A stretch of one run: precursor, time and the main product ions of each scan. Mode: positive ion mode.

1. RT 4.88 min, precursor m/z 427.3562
strong (>30%): 427.361
medium (5-30%): 165.093 410.328
weak (<5%): 101.060 129.065 163.113 203.105 203.112

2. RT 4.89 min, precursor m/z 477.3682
strong (>30%): 59.063 477.369
medium (5-30%): 59.068 59.073 195.035 417.162 460.283

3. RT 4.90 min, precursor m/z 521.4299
strong (>30%): 521.428
medium (5-30%): 385.333
weak (<5%): 59.065 59.075

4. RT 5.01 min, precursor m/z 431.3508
strong (>30%): 195.036 237.083
medium (5-30%): 116.969 431.354

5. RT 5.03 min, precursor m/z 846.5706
strong (>30%): 846.571
medium (5-30%): 184.073 663.491 787.474 787.521 815.454
weak (<5%): 185.082 471.228 697.510 713.475 786.416 822.481 828.538 843.910

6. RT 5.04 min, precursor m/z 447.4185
strong (>30%): 429.390
medium (5-30%): 69.075 164.113 195.039 203.129 308.309

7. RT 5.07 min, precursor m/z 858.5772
strong (>30%): 858.577
medium (5-30%): 59.064 514.461 516.478 638.456 773.521 798.480
weak (<5%): 184.073 534.486 675.534 697.529 798.455 800.577 855.845

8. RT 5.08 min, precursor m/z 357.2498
strong (>30%): 162.948 348.246 357.249
medium (5-30%): 86.099 118.921 136.930 173.064 180.959 222.019 236.245 264.268
weak (<5%): 104.115 107.091 327.708

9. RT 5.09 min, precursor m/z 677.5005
strong (>30%): 184.074 185.077
medium (5-30%): 186.078

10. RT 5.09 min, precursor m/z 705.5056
strong (>30%): 184.072 675.975 705.512
medium (5-30%): 125.005 184.087 185.075 185.082 459.774 514.455 654.411
weak (<5%): 186.080 323.969 688.398 688.428

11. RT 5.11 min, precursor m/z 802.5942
strong (>30%): 184.074 784.586 802.592
medium (5-30%): 608.464 697.525
weak (<5%): 503.289 638.452

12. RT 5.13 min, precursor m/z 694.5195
strong (>30%): 579.535 694.517
medium (5-30%): 474.465 492.478 664.981
weak (<5%): 280.265 448.781 654.415

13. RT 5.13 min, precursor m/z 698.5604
strong (>30%): 515.463 639.455
medium (5-30%): 514.460 638.451

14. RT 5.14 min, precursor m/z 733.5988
strong (>30%): 184.073 675.544
medium (5-30%): 414.301

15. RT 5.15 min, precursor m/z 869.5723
strong (>30%): 675.542
medium (5-30%): 184.074 869.576

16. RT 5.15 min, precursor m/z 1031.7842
strong (>30%): 1031.779
medium (5-30%): 971.450 971.495 1014.697
weak (<5%): 104.110 543.286 664.977 694.515 697.503 697.522 856.566

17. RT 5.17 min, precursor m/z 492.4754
strong (>30%): 236.237 492.475
medium (5-30%): 59.065 224.240 254.244 264.268 282.280 462.475 474.469
weak (<5%): 195.036 252.264 369.008 474.289 475.189

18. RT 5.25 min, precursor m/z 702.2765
strong (>30%): 184.074
medium (5-30%): 125.000 185.075

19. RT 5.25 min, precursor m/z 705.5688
strong (>30%): 705.569
medium (5-30%): 184.074 185.076 186.078
weak (<5%): 124.999 163.117 187.080 187.096 219.174 687.558

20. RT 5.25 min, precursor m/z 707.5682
strong (>30%): 707.569
medium (5-30%): 524.502 648.497
weak (<5%): 184.074 494.494 500.483 648.551 705.320

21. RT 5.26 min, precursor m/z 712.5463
strong (>30%): 712.542
medium (5-30%): 184.072 518.492 701.567
weak (<5%): 135.117 524.499 524.514 540.473 648.483 664.456 664.472 683.003 701.601

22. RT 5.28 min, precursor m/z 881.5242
strong (>30%): 821.513 881.528
medium (5-30%): 304.023 621.494 718.412 723.537
weak (<5%): 762.424 799.517

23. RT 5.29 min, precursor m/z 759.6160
strong (>30%): 184.073 701.560

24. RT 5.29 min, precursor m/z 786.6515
strong (>30%): 184.072 786.651
medium (5-30%): 86.098 198.091
weak (<5%): 715.558 715.581 728.506 728.527 768.582 784.121

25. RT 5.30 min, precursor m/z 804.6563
strong (>30%): 804.664
medium (5-30%): 184.073
weak (<5%): 104.109 185.076 429.373 444.225 621.483 665.479 680.441 723.548 745.464 745.497 786.606

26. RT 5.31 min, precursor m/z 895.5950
strong (>30%): 701.559
medium (5-30%): 184.073 895.593

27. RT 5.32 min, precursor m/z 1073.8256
strong (>30%): 723.543 1073.817
medium (5-30%): 664.477
weak (<5%): 540.479

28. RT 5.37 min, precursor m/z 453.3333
strong (>30%): 259.065 453.338
medium (5-30%): 187.040 217.018 259.074 259.095

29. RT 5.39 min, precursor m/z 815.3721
strong (>30%): 195.036 603.029 621.040 797.055 815.365
medium (5-30%): 184.073 324.908 427.014 609.279 621.346
weak (<5%): 116.969

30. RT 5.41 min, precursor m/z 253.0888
strong (>30%): 59.064 116.969 195.036
medium (5-30%): 134.978 253.092

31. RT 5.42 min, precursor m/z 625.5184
strong (>30%): 195.035 625.518
medium (5-30%): 339.288
weak (<5%): 116.972 237.079 265.250 431.360

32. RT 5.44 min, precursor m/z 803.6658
strong (>30%): 620.474 744.465 803.659
medium (5-30%): 146.982 184.072 519.274 598.489 619.462 743.477 800.993

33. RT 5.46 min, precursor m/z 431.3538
strong (>30%): 165.092 166.095 167.097 195.036 237.083
medium (5-30%): 116.969 163.113 164.115 167.071 177.093 178.095 191.109 206.127 403.349

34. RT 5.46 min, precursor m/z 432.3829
strong (>30%): 432.380
medium (5-30%): 116.969 165.093 166.062 166.094 167.073 167.097 168.074 195.032 237.084 238.088
weak (<5%): 164.115 196.039 390.970

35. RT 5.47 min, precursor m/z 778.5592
strong (>30%): 184.073
medium (5-30%): 281.052 343.015 355.069 356.072 357.072 371.101 372.101 373.101 431.083 447.118 505.110 719.456 743.199

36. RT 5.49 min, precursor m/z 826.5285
strong (>30%): 826.535
medium (5-30%): 643.470 767.459
weak (<5%): 146.982 184.073 513.247 621.484 632.160 729.521 804.549 808.559 808.584 823.940

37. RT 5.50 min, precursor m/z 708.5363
strong (>30%): 708.533
medium (5-30%): 184.072 455.802 506.498
weak (<5%): 86.102 104.104 488.485 488.508 678.994 679.007 706.338

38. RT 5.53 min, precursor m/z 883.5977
strong (>30%): 689.557 883.588
medium (5-30%): 184.074 786.522
weak (<5%): 825.578

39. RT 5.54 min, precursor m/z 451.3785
strong (>30%): 451.376
medium (5-30%): 151.076 177.091 179.106 181.084 191.103 265.178 293.216 307.226 335.257 391.318 409.319 409.337
weak (<5%): 85.105

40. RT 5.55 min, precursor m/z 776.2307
strong (>30%): 355.070 371.102 776.234
medium (5-30%): 223.063 266.999 281.053 341.016 429.088 445.120 503.104 519.137 741.194
weak (<5%): 297.087 730.536

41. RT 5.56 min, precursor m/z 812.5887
strong (>30%): 754.541 812.598
medium (5-30%): 184.074 752.511 752.536
weak (<5%): 693.441

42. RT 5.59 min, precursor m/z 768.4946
strong (>30%): 768.496
medium (5-30%): 184.072 569.446 709.416
weak (<5%): 162.956 310.306 310.326 547.481 569.468 585.425 585.467 693.468 752.503 752.517

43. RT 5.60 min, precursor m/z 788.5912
strong (>30%): 730.539
medium (5-30%): 184.074 788.593

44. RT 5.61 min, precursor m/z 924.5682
strong (>30%): 730.539
medium (5-30%): 184.073 924.568

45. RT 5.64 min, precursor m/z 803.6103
strong (>30%): 219.175 220.178 786.532
medium (5-30%): 221.181 620.473 744.466

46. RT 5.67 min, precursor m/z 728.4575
strong (>30%): 184.073 219.174
medium (5-30%): 185.078 599.510
weak (<5%): 163.111

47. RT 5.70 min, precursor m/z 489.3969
strong (>30%): 429.369 489.393
medium (5-30%): 149.096 165.090 177.092 237.083 373.321 401.377
weak (<5%): 137.092 149.059 159.117 191.140 383.367 429.408

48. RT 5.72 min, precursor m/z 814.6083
strong (>30%): 756.554
medium (5-30%): 184.073 631.470 755.464 814.602

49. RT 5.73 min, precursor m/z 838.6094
strong (>30%): 780.555
medium (5-30%): 184.073 838.606

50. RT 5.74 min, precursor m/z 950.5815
strong (>30%): 756.553
medium (5-30%): 184.073 950.582

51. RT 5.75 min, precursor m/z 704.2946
strong (>30%): 184.074
medium (5-30%): 125.001 185.077

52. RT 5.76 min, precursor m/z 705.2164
strong (>30%): 184.074
medium (5-30%): 125.000 185.077
weak (<5%): 686.574

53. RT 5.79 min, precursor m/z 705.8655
strong (>30%): 184.074 185.077
medium (5-30%): 186.078 687.570 703.346
weak (<5%): 125.001

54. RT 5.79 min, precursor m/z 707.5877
strong (>30%): 184.075 707.584
medium (5-30%): 185.077 186.079
weak (<5%): 125.001 187.081 689.585 705.560 705.589

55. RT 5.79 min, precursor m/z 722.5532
strong (>30%): 722.550
medium (5-30%): 502.496 520.510 693.011
weak (<5%): 184.074 280.262 383.187 462.799 520.540 652.444 682.444 682.481 720.231 720.281

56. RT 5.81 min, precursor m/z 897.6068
strong (>30%): 703.573
medium (5-30%): 184.074 897.600

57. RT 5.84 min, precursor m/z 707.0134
strong (>30%): 184.074
medium (5-30%): 125.001 185.077 186.078

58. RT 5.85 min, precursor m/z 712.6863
strong (>30%): 184.072 185.078 571.476
medium (5-30%): 647.411 647.434 653.474 695.457

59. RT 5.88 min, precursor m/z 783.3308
strong (>30%): 184.074
medium (5-30%): 125.000 185.076

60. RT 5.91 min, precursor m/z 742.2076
strong (>30%): 502.498 723.572
medium (5-30%): 184.070 502.519

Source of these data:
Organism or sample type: Homo sapiens
Material: plasma
Method: QTOF positive mode
Title: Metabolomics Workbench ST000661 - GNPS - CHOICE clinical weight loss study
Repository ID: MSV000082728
